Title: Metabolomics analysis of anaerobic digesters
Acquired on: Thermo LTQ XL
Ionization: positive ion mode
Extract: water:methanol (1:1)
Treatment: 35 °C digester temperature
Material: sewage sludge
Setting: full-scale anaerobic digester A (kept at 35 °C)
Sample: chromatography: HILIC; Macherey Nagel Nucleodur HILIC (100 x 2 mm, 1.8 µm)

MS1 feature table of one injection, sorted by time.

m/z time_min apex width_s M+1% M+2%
260.160 9.88 1.4e4 14 - -
500.626 9.88 1.3e4 9 - -
515.302 9.88 1.0e4 7 - -
728.409 9.89 1.7e4 5 - -
316.986 9.89 1.3e4 6 - -
523.000 9.89 1.2e4 6 - -
241.049 9.89 1.2e4 8 - -
183.047 9.89 9.7e3 9 - -
60.044 9.91 3.8e5 10 - -
308.095 9.91 3.1e5 38 8 -
224.070 9.91 4.7e4 16 - -
240.999 9.91 2.0e4 7 - -
419.276 9.91 1.5e4 36 - -
156.041 9.91 1.5e4 6 - -
286.091 9.91 1.2e4 11 - -
508.658 9.91 1.2e4 10 - -
262.026 9.91 1.1e4 7 - -
687.430 9.91 8.9e3 6 - -
199.180 9.91 8.7e3 11 - -
136.940 9.92 2.1e5 12 - -
112.895 9.92 2.1e4 9 - -
742.424 9.92 1.5e4 8 - -
620.398 9.92 1.3e4 8 - -
480.280 9.92 1.1e4 14 - -
286.254 9.92 7.9e3 4 - -
753.472 9.94 1.6e4 12 - -
314.047 9.94 1.0e4 16 - -
151.096 9.94 9.3e3 13 - -
81.987 9.95 3.9e4 4 - -
123.091 9.97 2.0e5 12 - -
104.992 9.97 3.7e4 4 - -
197.059 9.97 3.5e4 10 - -
260.044 9.97 1.9e4 6 - -
204.016 9.97 1.2e4 14 - -
609.174 9.98 2.3e4 3 - -
212.086 9.98 2.3e4 17 - -
247.057 9.98 2.1e4 8 - -
523.334 9.98 1.5e4 7 - -
498.981 9.98 1.4e4 7 - -
269.100 9.98 8.5e3 4 - -
64.015 10.00 3.3e5 4 - -
263.178 10.00 1.1e5 3 - -
281.188 10.00 7.3e4 3 - -
449.216 10.00 6.5e4 4 - -
330.151 10.00 3.0e4 4 - -
144.101 10.00 2.3e4 4 - -
104.107 10.00 1.1e4 20 - -
77.070 10.00 8.8e3 4 - -
165.109 10.01 2.0e5 9 5 -
343.019 10.01 2.8e4 6 - -
382.041 10.01 1.9e4 30 - -
222.112 10.01 1.7e4 9 - -
401.036 10.01 1.5e4 16 - -
268.097 10.02 3.9e4 20 - -
274.274 10.02 1.7e4 5 - -
286.097 10.02 1.5e4 9 - -
546.398 10.02 1.2e4 7 - -
164.140 10.02 1.2e4 20 - -
515.635 10.02 1.0e4 11 - -
303.088 10.04 3.1e4 4 - -
193.142 10.04 1.0e4 8 - -
150.094 10.05 1.3e4 10 - -
302.915 10.07 3.7e4 17 - -
303.040 10.07 3.4e4 12 - -
303.097 10.07 2.9e4 5 - -
303.101 10.07 2.4e4 6 - -
279.159 10.07 1.8e4 27 - -
303.112 10.07 1.7e4 8 - -
319.928 10.07 1.7e4 16 - -
305.058 10.08 1.9e4 12 - -
605.127 10.10 3.3e5 12 16 16
321.090 10.10 4.2e4 14 - -
630.667 10.10 2.5e4 11 - -
82.096 10.10 1.1e4 7 - -
451.067 10.11 2.1e4 8 - -
613.640 10.11 1.5e4 5 - -
79.839 10.11 1.1e4 7 - -
301.847 10.11 8.0e3 6 - -
307.059 10.13 2.8e4 11 - -
451.063 10.13 2.2e4 8 - -
361.120 10.13 2.1e4 18 - -
362.104 10.13 1.7e4 14 - -
194.616 10.13 1.1e4 34 - -
303.076 10.14 1.6e5 14 12 103
303.042 10.14 4.2e4 7 - -
370.295 10.14 2.4e4 15 - -
320.122 10.14 2.0e4 11 - -
307.067 10.14 1.4e4 9 - -
320.101 10.16 9.9e4 16 - -
320.087 10.16 8.7e4 13 - -
303.049 10.16 7.3e4 7 - -
304.063 10.16 6.2e4 15 - -
303.088 10.16 5.4e4 8 - -
288.117 10.16 3.0e4 22 - -
151.096 10.16 1.2e4 22 - -
303.059 10.17 1.8e5 14 - -
303.054 10.17 1.0e5 9 - -
320.084 10.17 8.2e4 11 - -
320.104 10.17 6.7e4 7 - -
320.081 10.17 4.2e4 9 - -
